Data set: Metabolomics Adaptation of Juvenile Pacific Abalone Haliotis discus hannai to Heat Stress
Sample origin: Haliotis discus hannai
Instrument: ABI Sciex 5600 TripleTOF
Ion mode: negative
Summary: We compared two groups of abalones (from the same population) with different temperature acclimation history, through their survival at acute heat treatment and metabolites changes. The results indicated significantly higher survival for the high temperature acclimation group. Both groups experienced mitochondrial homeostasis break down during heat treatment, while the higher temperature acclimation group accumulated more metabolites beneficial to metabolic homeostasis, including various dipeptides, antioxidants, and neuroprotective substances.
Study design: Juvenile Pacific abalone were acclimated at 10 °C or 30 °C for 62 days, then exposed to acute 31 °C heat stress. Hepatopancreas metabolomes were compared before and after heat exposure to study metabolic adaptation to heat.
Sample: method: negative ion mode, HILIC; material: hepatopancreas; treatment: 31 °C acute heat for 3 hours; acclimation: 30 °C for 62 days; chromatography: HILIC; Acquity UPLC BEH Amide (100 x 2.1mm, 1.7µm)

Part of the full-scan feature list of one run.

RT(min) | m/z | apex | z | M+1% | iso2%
2.98 | 146.873 | 4.8e3 | - | - | -
2.98 | 144.876 | 4.0e3 | - | - | -
2.98 | 119.041 | 2.9e3 | - | - | -
2.98 | 258.934 | 2.5e3 | - | - | -
2.98 | 496.153 | 1.5e3 | - | - | -
2.99 | 492.335 | 4.9e3 | - | - | -
2.99 | 135.050 | 4.4e3 | - | - | -
2.99 | 128.898 | 4.4e3 | - | - | -
2.99 | 137.042 | 2.4e3 | - | - | -
2.99 | 372.232 | 1.9e3 | - | - | -
2.99 | 596.224 | 1.6e3 | - | - | -
2.99 | 148.870 | 1.5e3 | - | - | -
3.00 | 111.952 | 1.1e4 | - | - | -
3.00 | 80.969 | 4.8e3 | - | - | -
3.00 | 395.082 | 4.1e3 | - | - | -
3.00 | 967.631 | 2.8e3 | - | - | -
3.00 | 236.034 | 2.6e3 | - | - | -
3.00 | 81.956 | 1.7e3 | - | - | -
3.01 | 327.010 | 1.2e4 | - | - | -
3.01 | 965.620 | 1.1e4 | - | - | -
3.01 | 424.268 | 7.1e3 | - | - | -
3.01 | 394.165 | 6.5e3 | - | - | -
3.01 | 208.038 | 5.5e3 | 1 | 14 | -
3.01 | 560.262 | 4.7e3 | - | - | -
3.01 | 234.110 | 4.6e3 | - | - | -
3.01 | 491.326 | 4.0e3 | - | - | -
3.01 | 404.207 | 3.8e3 | - | - | -
3.01 | 224.078 | 3.5e3 | - | - | -
3.01 | 447.286 | 2.9e3 | - | - | -
3.01 | 764.325 | 1.8e3 | 1 | 45 | -
3.01 | 580.392 | 1.5e3 | - | - | -
3.01 | 241.229 | 1.3e3 | - | - | -
3.02 | 261.149 | 9.7e3 | - | - | -
3.02 | 794.425 | 7.7e3 | - | - | -
3.02 | 283.064 | 7.3e3 | - | - | -
3.02 | 554.374 | 6.2e3 | - | - | -
3.02 | 360.178 | 5.0e3 | - | - | -
3.02 | 381.221 | 3.6e3 | - | - | -
3.02 | 157.131 | 3.4e3 | - | - | -
3.02 | 693.371 | 3.2e3 | - | - | -
